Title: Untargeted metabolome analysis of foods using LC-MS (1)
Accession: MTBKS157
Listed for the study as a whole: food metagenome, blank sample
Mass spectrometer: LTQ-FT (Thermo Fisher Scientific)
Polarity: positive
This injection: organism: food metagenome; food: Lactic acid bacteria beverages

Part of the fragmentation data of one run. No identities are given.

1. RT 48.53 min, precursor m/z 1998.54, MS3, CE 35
  1847.596	0.670
  1861.088	0.219
  1870.430	0.391
  1910.416	0.258
  1926.624	0.508
  1934.938	0.299
  1936.574	0.223
  1937.529	0.251
  1949.605	1.000
  1963.675	0.435
  1965.925	0.479
  1968.541	0.298
  1976.439	0.664
  1996.192	0.561

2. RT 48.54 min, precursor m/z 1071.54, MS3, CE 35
  365.363	0.154
  542.272	0.157
  609.588	0.217
  689.100	0.150
  791.155	0.320
  809.598	0.180
  827.553	0.465
  871.173	0.144
  871.836	0.146
  908.757	0.348
  929.482	0.130
  972.609	0.204
  1043.472	0.728
  1053.607	1.000

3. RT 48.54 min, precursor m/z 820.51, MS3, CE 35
  337.105	0.070
  365.325	0.108
  381.268	0.031
  576.437	1.000
  581.515	0.031
  609.542	0.232
  723.620	0.045

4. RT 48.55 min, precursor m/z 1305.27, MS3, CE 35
  1191.458	0.561
  1197.394	0.452
  1200.703	0.903
  1204.708	0.320
  1206.569	0.462
  1212.605	0.413
  1229.054	0.472
  1235.411	0.463
  1238.685	0.332
  1256.117	1.000
  1261.497	0.904
  1267.639	0.577
  1289.306	0.312
  1290.262	0.875

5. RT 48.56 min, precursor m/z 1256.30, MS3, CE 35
  646.466	0.118
  707.434	0.126
  838.477	0.365
  894.700	0.655
  995.948	0.174
  1116.687	0.347
  1143.088	1.000
  1164.995	0.832
  1191.642	0.409
  1198.310	0.310
  1212.495	0.191
  1213.525	0.395
  1235.722	0.604
  1241.333	0.586

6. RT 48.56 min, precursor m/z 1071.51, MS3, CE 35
  474.936	0.264
  479.211	0.400
  528.444	0.327
  609.383	1.000
  655.621	0.379
  689.391	0.282
  793.868	0.399
  809.561	0.341
  827.601	0.414
  917.644	0.436
  972.907	0.297
  1027.472	0.363
  1043.735	0.496
  1053.565	0.998

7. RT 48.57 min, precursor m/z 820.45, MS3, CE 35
  251.861	0.023
  337.165	0.056
  365.314	0.186
  576.415	1.000
  581.551	0.021
  609.292	0.259
  802.570	0.035

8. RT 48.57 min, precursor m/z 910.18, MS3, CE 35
  593.312	0.115
  629.342	0.111
  690.544	0.239
  699.578	0.298
  731.562	0.129
  744.341	0.344
  754.478	0.102
  789.493	0.112
  811.436	0.256
  845.333	0.223
  853.092	0.362
  853.724	0.218
  895.704	1.000
  899.590	0.119

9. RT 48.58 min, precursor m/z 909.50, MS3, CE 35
  615.448	0.147
  709.642	0.421
  744.464	0.334
  754.891	0.437
  781.517	0.231
  787.424	0.152
  795.736	0.182
  804.626	0.209
  811.476	0.175
  819.493	0.158
  836.290	0.248
  845.137	0.611
  852.929	0.354
  895.662	1.000

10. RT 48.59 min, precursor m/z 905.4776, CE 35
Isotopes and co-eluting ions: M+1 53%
  491.331	0.165
  570.411	0.062
  735.380	1.000
  740.482	0.318
  887.464	0.040

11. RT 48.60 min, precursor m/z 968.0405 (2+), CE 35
  730.499	0.175
  853.194	0.718
  909.779	1.000
  951.061	0.129
  1148.735	0.171
  1205.775	0.371
  1206.710	0.196
  1318.818	0.124
  1494.750	0.144
  1495.801	0.143
  1514.978	0.202
  1890.435	0.136
  1900.486	0.158
  1935.915	0.154

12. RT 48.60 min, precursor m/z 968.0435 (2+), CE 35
  730.383	0.237
  758.035	0.383
  838.742	0.274
  852.935	0.744
  909.560	1.000
  910.206	0.228
  1148.767	0.307
  1205.794	0.608
  1494.902	0.313
  1515.077	0.526
  1847.554	0.296
  1876.168	0.229
  1910.917	0.535
  1934.516	0.234

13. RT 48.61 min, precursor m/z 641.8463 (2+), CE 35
  300.230	0.065
  435.334	0.098
  463.214	0.338
  560.438	0.062
  576.460	0.241
  582.650	0.056
  613.397	0.067
  623.360	0.042
  707.445	0.292
  723.500	0.095
  820.484	1.000
  983.659	0.131
  1051.761	0.104
  1071.629	0.767

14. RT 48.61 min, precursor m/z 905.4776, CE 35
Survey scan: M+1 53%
  491.296	0.098
  492.402	0.082
  570.215	0.045
  571.240	0.045
  712.412	0.020
  713.513	0.023
  735.379	0.527
  736.498	1.000
  740.407	0.147
  741.510	0.248
  870.634	0.021
  888.701	0.045

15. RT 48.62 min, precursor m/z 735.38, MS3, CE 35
  227.025	0.047
  245.075	0.032
  310.132	0.021
  326.237	0.476
  425.390	0.138
  453.241	0.092
  471.268	0.101
  473.335	0.022
  491.299	0.948
  542.327	0.113
  570.414	1.000
  638.288	0.062
  689.657	0.023
  717.086	0.031

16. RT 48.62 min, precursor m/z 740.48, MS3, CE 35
  387.292	0.137
  453.173	0.310
  468.159	0.149
  471.175	0.160
  496.314	0.554
  542.665	0.140
  552.166	0.276
  570.288	0.635
  598.443	0.260
  623.373	0.278
  641.455	0.324
  669.396	0.214
  712.528	1.000
  722.520	0.873

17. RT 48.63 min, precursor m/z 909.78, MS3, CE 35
  464.412	0.295
  643.049	0.969
  674.367	0.473
  690.612	0.166
  699.644	0.436
  759.490	0.310
  764.339	0.180
  811.259	0.397
  811.973	0.168
  835.562	0.191
  836.594	0.373
  845.202	0.927
  887.132	0.178
  895.586	1.000

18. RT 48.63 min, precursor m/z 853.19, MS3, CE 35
  572.858	0.442
  627.805	0.203
  631.354	0.145
  642.975	0.146
  690.794	0.355
  702.828	0.232
  725.032	0.627
  732.972	0.149
  771.483	0.186
  773.676	0.172
  782.908	0.264
  797.564	0.298
  835.632	0.160
  839.112	1.000

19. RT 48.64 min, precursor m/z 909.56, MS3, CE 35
  478.476	0.240
  487.523	0.097
  666.443	0.097
  669.606	0.109
  707.644	0.133
  747.121	0.373
  755.777	0.268
  765.432	0.127
  781.673	0.253
  798.191	0.129
  830.086	0.324
  878.402	0.370
  895.480	1.000
  896.888	0.110

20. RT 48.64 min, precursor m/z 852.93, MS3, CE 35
  387.050	0.746
  423.234	0.540
  702.461	1.000
  718.775	0.192
  724.810	0.450
  730.564	0.164
  767.149	0.478
  773.574	0.514
  796.127	0.267
  839.119	0.210

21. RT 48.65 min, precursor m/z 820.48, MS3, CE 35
  337.533	0.076
  365.505	0.169
  448.648	0.038
  575.898	0.230
  576.533	1.000
  591.257	0.139
  609.575	0.297
  723.962	0.026

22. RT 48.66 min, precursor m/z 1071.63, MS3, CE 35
  337.243	0.198
  397.406	0.241
  408.248	0.251
  591.399	0.163
  609.600	0.599
  664.464	0.471
  758.082	0.305
  766.871	0.743
  827.438	0.379
  929.486	0.382
  1007.670	0.195
  1026.507	0.680
  1043.535	0.383
  1053.351	1.000

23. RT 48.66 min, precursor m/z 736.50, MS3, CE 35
  227.136	0.087
  326.079	0.334
  327.266	0.124
  426.259	0.071
  454.101	0.145
  471.275	0.060
  472.298	0.101
  491.247	0.575
  492.336	0.801
  542.199	0.053
  543.657	0.055
  570.312	0.337
  571.401	1.000
  718.403	0.067

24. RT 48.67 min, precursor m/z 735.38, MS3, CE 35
  227.100	0.050
  326.285	0.278
  425.101	0.177
  453.172	0.026
  471.384	0.067
  473.436	0.040
  491.275	1.000
  542.287	0.066
  552.336	0.022
  570.238	0.603
  570.856	0.025
  588.222	0.028
  592.493	0.032
  717.412	0.041

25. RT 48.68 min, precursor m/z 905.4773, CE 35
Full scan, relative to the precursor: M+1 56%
  491.323	0.151
  570.500	0.061
  735.465	1.000
  740.476	0.256

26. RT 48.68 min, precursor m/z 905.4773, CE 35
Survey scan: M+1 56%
  491.306	0.159
  492.442	0.066
  570.375	0.055
  571.359	0.055
  713.609	0.027
  735.404	0.662
  736.399	1.000
  740.424	0.233
  741.532	0.202
  888.056	0.033

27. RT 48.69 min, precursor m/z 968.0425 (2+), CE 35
  730.431	0.199
  822.933	0.162
  853.193	0.592
  909.488	0.547
  910.134	0.486
  1148.671	0.148
  1205.807	0.473
  1206.839	0.207
  1494.898	0.341
  1495.911	0.152
  1514.900	0.219
  1516.105	0.272
  1883.024	0.300
  1897.590	1.000

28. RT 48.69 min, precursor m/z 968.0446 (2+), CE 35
  730.480	0.244
  853.139	0.792
  895.695	0.384
  900.579	0.195
  909.550	0.977
  952.804	0.284
  1205.725	0.708
  1318.752	0.261
  1494.840	0.419
  1514.992	0.306
  1862.284	0.538
  1886.283	1.000
  1909.068	0.205
  1932.194	0.458

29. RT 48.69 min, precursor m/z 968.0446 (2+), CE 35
  730.301	0.092
  758.100	0.080
  853.507	0.389
  909.982	0.426
  910.807	0.161
  1205.774	0.133
  1206.860	0.133
  1515.979	0.102
  1780.622	0.136
  1881.126	1.000
  1898.684	0.288
  1931.234	0.136
  1932.653	0.198
  1936.293	0.177

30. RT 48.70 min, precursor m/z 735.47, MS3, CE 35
  227.173	0.108
  265.227	0.020
  298.150	0.024
  326.260	0.220
  425.377	0.117
  453.339	0.046
  471.321	0.183
  473.197	0.023
  491.315	1.000
  542.369	0.140
  552.340	0.038
  570.390	0.883
  638.404	0.074
  717.512	0.083

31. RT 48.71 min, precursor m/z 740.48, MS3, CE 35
  415.045	0.108
  415.669	0.093
  453.349	0.095
  471.325	0.321
  496.387	0.242
  514.127	0.161
  542.423	0.130
  552.322	0.262
  598.583	0.111
  623.356	0.222
  641.501	0.230
  704.483	0.100
  712.409	1.000
  722.436	0.732

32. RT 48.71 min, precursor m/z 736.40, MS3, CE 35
  227.108	0.167
  326.208	0.182
  327.343	0.207
  426.304	0.188
  453.244	0.052
  471.505	0.130
  472.513	0.100
  491.331	0.670
  492.416	0.812
  542.714	0.125
  543.396	0.063
  570.304	0.171
  571.454	1.000
  718.410	0.135

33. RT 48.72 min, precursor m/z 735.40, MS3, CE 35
  227.018	0.175
  265.322	0.041
  310.381	0.034
  326.279	0.313
  423.334	0.022
  425.340	0.078
  453.169	0.043
  471.286	0.038
  491.316	1.000
  542.617	0.062
  552.402	0.030
  570.342	0.919
  638.431	0.096
  732.213	0.022

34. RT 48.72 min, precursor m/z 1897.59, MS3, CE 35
  1769.307	0.118
  1810.703	0.142
  1811.785	0.123
  1828.448	0.045
  1846.336	0.232
  1857.172	0.062
  1863.082	0.085
  1865.801	0.047
  1870.404	0.057
  1874.537	0.075
  1886.975	0.267
  1888.524	0.050
  1890.204	0.048
  1892.421	1.000

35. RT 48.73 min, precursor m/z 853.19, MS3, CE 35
  292.464	0.808
  631.270	1.000
  642.868	0.907
  657.235	0.442
  675.732	0.541
  702.795	0.878
  711.018	0.461
  717.085	0.396
  726.290	0.397
  745.979	0.955
  755.031	0.593
  773.517	0.560
  774.853	0.531
  796.924	0.489

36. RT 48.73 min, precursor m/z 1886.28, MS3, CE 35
  1600.843	0.142
  1755.547	0.060
  1759.721	0.079
  1821.418	0.123
  1822.565	0.078
  1823.536	0.067
  1836.726	0.401
  1838.522	0.078
  1850.016	0.544
  1854.164	0.703
  1866.446	1.000
  1872.164	0.076
  1874.407	0.202
  1881.022	0.090

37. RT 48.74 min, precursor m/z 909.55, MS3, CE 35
  281.232	0.182
  464.267	0.183
  512.108	0.173
  625.539	0.257
  643.001	0.179
  744.479	0.468
  747.945	0.168
  765.360	0.243
  774.024	0.256
  802.602	0.207
  824.466	0.178
  836.261	0.165
  892.679	0.349
  895.696	1.000

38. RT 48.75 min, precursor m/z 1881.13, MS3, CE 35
  1747.193	0.069
  1757.291	0.069
  1804.343	0.182
  1811.391	0.145
  1813.735	0.324
  1819.189	0.272
  1825.915	0.125
  1826.986	0.130
  1829.087	1.000
  1848.231	0.786
  1858.983	0.104
  1870.516	0.240
  1874.871	0.143
  1879.186	0.091

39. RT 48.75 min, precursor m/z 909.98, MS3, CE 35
  465.430	0.085
  487.300	0.327
  563.259	0.151
  724.657	0.110
  759.590	0.178
  763.314	0.109
  764.268	0.263
  774.733	0.105
  798.070	0.291
  846.246	0.152
  876.300	0.069
  892.520	1.000
  896.230	0.229

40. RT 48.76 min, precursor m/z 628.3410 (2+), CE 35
  446.263	0.034
  475.228	0.479
  553.781	0.106
  603.343	0.137
  653.524	0.167
  716.381	0.021
  781.484	1.000
  1007.646	0.064
  1106.606	0.225

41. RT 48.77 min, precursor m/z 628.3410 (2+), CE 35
  475.241	0.624
  476.265	0.037
  504.353	0.027
  540.308	0.023
  553.891	0.122
  603.325	0.101
  653.424	0.138
  654.520	0.041
  716.422	0.032
  781.480	1.000
  782.499	0.225
  1007.522	0.057
  1106.599	0.249
  1107.744	0.053

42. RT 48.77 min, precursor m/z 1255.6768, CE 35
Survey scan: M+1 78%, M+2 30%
  583.427	0.034
  682.415	0.035
  781.456	0.255
  908.542	0.030
  1057.558	1.000
  1106.654	0.212

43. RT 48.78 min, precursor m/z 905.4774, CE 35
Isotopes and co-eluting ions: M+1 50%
  491.347	0.096
  570.288	0.065
  641.193	0.027
  735.492	1.000
  740.455	0.330

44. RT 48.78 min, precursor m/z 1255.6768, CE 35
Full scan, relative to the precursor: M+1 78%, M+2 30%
  583.370	0.046
  682.520	0.029
  753.536	0.026
  781.490	0.283
  782.480	0.097
  908.562	0.026
  1007.570	0.021
  1057.586	1.000
  1058.627	0.475
  1106.588	0.237
  1107.605	0.120
  1237.688	0.025

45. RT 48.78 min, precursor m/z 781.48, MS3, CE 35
  342.185	0.120
  427.327	0.055
  455.378	0.237
  554.510	0.048
  583.503	0.423
  623.329	0.083
  651.214	0.132
  665.479	0.046
  682.500	1.000
  684.444	0.079
  736.507	0.099
  753.499	0.663
  763.697	0.244
  764.570	0.620

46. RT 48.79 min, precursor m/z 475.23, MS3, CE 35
  199.094	0.066
  227.140	0.486
  249.153	0.094
  298.211	0.029
  326.109	1.000
  429.227	0.051
  457.330	0.051

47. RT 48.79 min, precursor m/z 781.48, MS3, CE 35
  342.298	0.100
  427.421	0.090
  455.414	0.227
  472.470	0.044
  554.537	0.099
  566.228	0.041
  583.429	0.351
  651.507	0.126
  653.997	0.045
  682.492	1.000
  736.471	0.099
  753.614	0.782
  763.769	0.158
  764.483	0.760

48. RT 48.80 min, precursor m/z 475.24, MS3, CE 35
  149.881	0.021
  199.079	0.134
  227.136	0.533
  249.111	0.113
  298.109	0.052
  326.127	1.000
  388.277	0.027
  457.213	0.059

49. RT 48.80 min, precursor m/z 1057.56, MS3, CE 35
  453.055	0.175
  455.356	0.177
  472.335	0.097
  555.432	0.108
  566.380	0.096
  583.491	1.000
  585.301	0.112
  809.494	0.309
  880.569	0.201
  890.498	0.096
  891.556	0.107
  908.487	0.903
  1039.555	0.116
  1040.597	0.080

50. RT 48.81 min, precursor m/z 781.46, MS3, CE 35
  342.033	0.130
  427.429	0.082
  455.100	0.168
  583.430	0.358
  651.431	0.109
  665.567	0.054
  666.587	0.067
  682.432	1.000
  712.452	0.053
  715.491	0.063
  736.450	0.200
  753.560	0.709
  763.479	0.187
  764.589	0.643

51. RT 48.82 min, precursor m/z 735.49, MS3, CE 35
  227.164	0.087
  326.249	0.215
  344.187	0.022
  425.382	0.073
  453.044	0.084
  471.176	0.049
  473.473	0.039
  491.247	1.000
  542.350	0.070
  569.769	0.079
  570.436	0.588
  638.191	0.042
  717.295	0.125

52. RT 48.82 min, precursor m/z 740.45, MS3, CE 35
  255.248	0.146
  356.079	0.146
  425.382	0.205
  453.360	0.237
  478.358	0.579
  496.444	0.483
  570.374	0.447
  572.465	0.146
  623.357	0.189
  641.253	0.224
  669.325	0.218
  694.798	0.173
  712.534	1.000
  722.570	0.720

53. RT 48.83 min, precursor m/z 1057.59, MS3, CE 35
  338.303	0.048
  453.232	0.121
  455.361	0.197
  472.498	0.064
  475.328	0.063
  566.309	0.076
  583.421	1.000
  763.360	0.061
  809.512	0.329
  880.600	0.270
  891.578	0.075
  908.502	0.830
  1039.627	0.096
  1040.650	0.077

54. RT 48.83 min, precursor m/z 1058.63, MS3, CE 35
  427.605	0.091
  453.062	0.127
  454.293	0.137
  455.304	0.138
  456.347	0.091
  472.399	0.148
  566.328	0.226
  583.311	0.629
  584.462	0.667
  809.655	0.125
  810.533	0.337
  908.525	0.196
  909.663	1.000
  1041.575	0.118

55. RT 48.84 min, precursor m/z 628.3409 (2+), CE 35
  475.257	0.504
  553.910	0.085
  603.317	0.114
  653.435	0.155
  781.480	1.000
  1007.528	0.047
  1106.616	0.229

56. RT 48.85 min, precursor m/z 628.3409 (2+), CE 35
  475.277	0.551
  476.403	0.040
  540.278	0.028
  553.798	0.106
  603.336	0.132
  653.450	0.138
  654.544	0.022
  716.306	0.026
  781.452	1.000
  782.455	0.166
  1007.518	0.046
  1106.562	0.219
  1107.676	0.041

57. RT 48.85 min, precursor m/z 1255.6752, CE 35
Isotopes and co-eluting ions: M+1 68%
  583.396	0.048
  682.477	0.033
  781.507	0.232
  908.594	0.035
  1007.680	0.026
  1057.576	1.000
  1106.678	0.249
  1237.723	0.026

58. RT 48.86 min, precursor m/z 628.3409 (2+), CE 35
  475.284	0.513
  476.303	0.120
  540.124	0.024
  553.925	0.110
  603.328	0.156
  604.404	0.046
  653.427	0.168
  654.566	0.053
  781.510	1.000
  782.491	0.482
  1007.574	0.043
  1008.615	0.033
  1106.528	0.234
  1107.626	0.183

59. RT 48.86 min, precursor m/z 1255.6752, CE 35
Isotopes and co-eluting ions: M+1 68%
  583.436	0.043
  682.415	0.027
  753.598	0.021
  781.505	0.271
  782.558	0.081
  908.549	0.031
  1057.580	1.000
  1058.668	0.355
  1106.644	0.282
  1107.736	0.094

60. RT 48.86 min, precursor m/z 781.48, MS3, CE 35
  342.197	0.074
  455.362	0.234
  554.368	0.054
  583.476	0.333
  623.231	0.034
  651.381	0.071
  654.560	0.055
  665.563	0.033
  681.803	0.067
  682.473	1.000
  684.586	0.037
  753.507	0.649
  763.601	0.079
  764.551	0.517

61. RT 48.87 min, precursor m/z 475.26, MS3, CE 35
  199.174	0.090
  227.058	0.579
  249.103	0.087
  308.267	0.020
  326.108	1.000
  457.248	0.090

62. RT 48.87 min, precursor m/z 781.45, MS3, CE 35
  342.165	0.084
  427.343	0.083
  455.314	0.242
  554.154	0.055
  565.843	0.042
  566.537	0.042
  583.514	0.490
  623.422	0.059
  651.177	0.191
  665.443	0.064
  682.489	1.000
  736.468	0.116
  753.536	0.730
  764.369	0.905

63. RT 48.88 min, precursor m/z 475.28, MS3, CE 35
  199.030	0.076
  227.054	0.583
  249.213	0.119
  298.042	0.034
  326.124	1.000
  457.388	0.103

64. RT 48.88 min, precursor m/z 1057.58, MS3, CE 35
  425.109	0.106
  453.371	0.127
  455.261	0.190
  472.448	0.108
  475.275	0.130
  555.510	0.108
  565.429	0.118
  566.345	0.080
  583.410	0.985
  585.367	0.083
  809.577	0.318
  880.470	0.207
  908.579	1.000
  1039.513	0.103

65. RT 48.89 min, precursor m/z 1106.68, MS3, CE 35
  455.392	0.274
  554.332	0.143
  583.498	0.977
  652.276	0.258
  682.549	0.242
  765.601	0.174
  781.410	0.280
  809.556	0.250
  880.516	0.156
  908.503	0.649
  1007.511	1.000
  1078.677	0.486
  1088.653	0.575
  1089.619	0.458

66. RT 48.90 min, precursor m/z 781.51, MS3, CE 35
  342.186	0.112
  427.399	0.091
  455.281	0.216
  583.494	0.391
  623.273	0.116
  651.421	0.180
  666.640	0.062
  682.425	1.000
  684.459	0.083
  736.581	0.087
  753.011	0.083
  753.637	0.730
  763.461	0.165
  764.452	0.626

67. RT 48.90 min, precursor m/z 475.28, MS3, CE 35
  199.146	0.074
  226.991	0.682
  249.152	0.128
  297.827	0.029
  326.213	1.000
  388.304	0.022
  429.313	0.027
  457.336	0.093

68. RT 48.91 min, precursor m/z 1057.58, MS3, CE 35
  425.258	0.077
  453.211	0.102
  455.328	0.179
  472.479	0.076
  475.320	0.106
  486.466	0.070
  566.398	0.075
  583.490	1.000
  714.458	0.078
  809.438	0.317
  880.542	0.168
  890.572	0.087
  908.515	0.968
  1039.667	0.119

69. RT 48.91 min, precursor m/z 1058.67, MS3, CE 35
  453.298	0.169
  455.310	0.151
  475.330	0.169
  566.795	0.246
  583.439	0.630
  584.457	0.954
  809.538	0.174
  810.525	0.227
  881.512	0.274
  891.659	0.153
  908.598	0.269
  909.544	1.000
  1040.554	0.137
  1041.725	0.145

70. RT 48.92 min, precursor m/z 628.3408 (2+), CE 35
  475.248	0.508
  553.836	0.104
  603.297	0.114
  653.398	0.128
  716.303	0.025
  781.450	1.000
  1007.583	0.060
  1106.581	0.238

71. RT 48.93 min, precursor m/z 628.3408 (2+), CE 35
  475.275	0.546
  476.212	0.030
  539.790	0.021
  553.794	0.102
  603.302	0.106
  653.414	0.140
  716.364	0.025
  781.502	1.000
  782.593	0.125
  1007.486	0.049
  1106.569	0.231
  1107.661	0.047

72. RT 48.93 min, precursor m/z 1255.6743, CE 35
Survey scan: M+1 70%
  583.418	0.041
  682.556	0.029
  781.584	0.234
  908.577	0.025
  1057.556	1.000
  1106.557	0.244
  1237.754	0.020

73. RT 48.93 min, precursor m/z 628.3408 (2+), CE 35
  475.256	0.486
  476.277	0.118
  553.994	0.109
  603.308	0.119
  604.426	0.028
  653.484	0.139
  654.468	0.049
  781.485	1.000
  782.510	0.414
  1007.500	0.049
  1008.629	0.030
  1106.580	0.176
  1107.560	0.129

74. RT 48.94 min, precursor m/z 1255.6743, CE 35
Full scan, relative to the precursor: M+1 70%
  583.466	0.041
  682.463	0.037
  781.532	0.281
  782.519	0.073
  908.516	0.024
  1007.531	0.025
  1057.561	1.000
  1058.624	0.390
  1106.603	0.268
  1107.709	0.082
  1237.673	0.028

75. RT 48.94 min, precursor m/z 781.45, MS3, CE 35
  342.165	0.095
  427.407	0.086
  455.322	0.186
  583.398	0.344
  623.293	0.081
  651.444	0.132
  653.431	0.058
  654.561	0.075
  682.419	1.000
  684.441	0.045
  736.654	0.081
  753.536	0.736
  763.419	0.135
  764.456	0.727

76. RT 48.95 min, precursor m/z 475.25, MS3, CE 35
  199.038	0.100
  227.144	0.618
  249.203	0.089
  298.206	0.021
  308.251	0.039
  326.211	1.000
  381.279	0.028
  429.346	0.026
  457.281	0.088

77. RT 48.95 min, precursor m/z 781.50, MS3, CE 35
  342.315	0.081
  455.390	0.221
  554.370	0.050
  566.494	0.049
  583.432	0.407
  651.245	0.117
  653.577	0.047
  654.442	0.066
  682.458	1.000
  684.419	0.065
  736.464	0.078
  753.612	0.568
  763.693	0.186
  764.478	0.463

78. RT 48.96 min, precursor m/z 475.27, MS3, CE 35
  199.008	0.109
  227.091	0.783
  249.153	0.109
  298.238	0.029
  308.307	0.056
  326.131	1.000
  429.432	0.022
  457.340	0.155

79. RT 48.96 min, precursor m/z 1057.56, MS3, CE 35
  425.266	0.072
  453.138	0.115
  455.465	0.118
  472.410	0.111
  475.284	0.109
  566.372	0.126
  583.401	1.000
  585.334	0.067
  809.539	0.288
  880.564	0.194
  908.576	0.819
  960.489	0.068
  1039.395	0.067
  1040.709	0.095

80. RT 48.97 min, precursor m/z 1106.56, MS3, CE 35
  455.340	0.159
  583.486	0.292
  682.441	0.136
  763.487	0.106
  765.515	0.156
  781.520	0.270
  809.587	0.120
  880.720	0.117
  908.146	0.136
  908.791	0.236
  1007.566	1.000
  1078.832	0.359
  1088.624	0.496
  1089.739	0.367

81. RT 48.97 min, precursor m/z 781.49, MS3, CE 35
  342.191	0.159
  427.297	0.092
  455.321	0.245
  554.428	0.070
  583.418	0.347
  623.403	0.055
  651.434	0.156
  654.476	0.080
  682.560	1.000
  684.537	0.067
  736.420	0.104
  753.562	0.704
  763.779	0.261
  764.531	0.580

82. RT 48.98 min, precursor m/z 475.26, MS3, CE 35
  199.101	0.089
  227.075	0.544
  249.154	0.125
  297.871	0.026
  308.301	0.026
  326.224	1.000
  457.322	0.110

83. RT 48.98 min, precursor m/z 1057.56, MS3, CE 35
  425.246	0.071
  453.105	0.159
  455.353	0.123
  472.385	0.071
  475.255	0.070
  555.492	0.079
  566.445	0.136
  583.441	1.000
  585.378	0.056
  809.431	0.281
  880.494	0.220
  890.557	0.075
  908.584	1.000
  1040.578	0.092

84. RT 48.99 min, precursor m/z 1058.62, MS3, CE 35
  453.078	0.117
  455.252	0.067
  476.277	0.121
  566.475	0.144
  567.395	0.085
  583.542	0.427
  584.499	0.549
  809.827	0.181
  810.640	0.204
  891.386	0.086
  908.410	0.086
  909.493	1.000
  1040.690	0.071
  1041.625	0.089

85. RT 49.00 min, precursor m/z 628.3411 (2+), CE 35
  475.275	0.484
  476.301	0.115
  554.072	0.117
  603.388	0.143
  604.446	0.041
  653.435	0.155
  654.500	0.051
  716.322	0.026
  781.494	1.000
  782.547	0.438
  1007.508	0.047
  1008.599	0.034
  1106.609	0.198
  1107.649	0.133

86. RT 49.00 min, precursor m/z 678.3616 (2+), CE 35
  326.171	0.023
  491.329	0.180
  546.385	0.056
  550.458	0.113
  581.924	0.071
  595.874	1.000
  621.356	0.266
  622.481	0.021
  735.444	0.227
  806.435	0.102
  865.568	0.396
  1091.642	0.136
  1190.709	0.038

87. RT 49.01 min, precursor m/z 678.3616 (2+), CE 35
  491.288	0.168
  550.370	0.080
  581.872	0.048
  596.040	1.000
  621.446	0.226
  622.546	0.062
  669.589	0.042
  735.393	0.190
  736.387	0.063
  806.486	0.062
  865.563	0.338
  866.510	0.141
  1091.605	0.067
  1092.621	0.051

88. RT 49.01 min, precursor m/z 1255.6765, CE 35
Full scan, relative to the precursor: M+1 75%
  583.411	0.035
  682.708	0.028
  781.637	0.142
  782.514	0.206
  783.560	0.049
  810.656	0.020
  909.680	0.029
  1057.563	0.169
  1058.595	1.000
  1059.540	0.513
  1106.723	0.061
  1107.630	0.230
  1108.552	0.151
  1238.655	0.034

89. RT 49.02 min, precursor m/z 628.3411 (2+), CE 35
  475.280	0.445
  476.301	0.270
  477.266	0.118
  554.374	0.210
  603.348	0.108
  604.332	0.107
  653.484	0.113
  654.563	0.116
  781.490	0.622
  782.487	1.000
  783.496	0.332
  1106.829	0.099
  1107.627	0.242
  1108.688	0.111

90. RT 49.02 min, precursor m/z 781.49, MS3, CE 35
  342.266	0.088
  455.370	0.241
  583.448	0.399
  623.203	0.093
  651.327	0.129
  654.418	0.071
  665.380	0.056
  681.975	0.155
  682.597	1.000
  684.372	0.047
  736.522	0.086
  753.485	0.694
  763.569	0.152
  764.485	0.527

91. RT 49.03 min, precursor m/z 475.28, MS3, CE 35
  199.133	0.065
  227.082	0.584
  249.114	0.100
  326.122	1.000
  378.217	0.037
  457.225	0.053
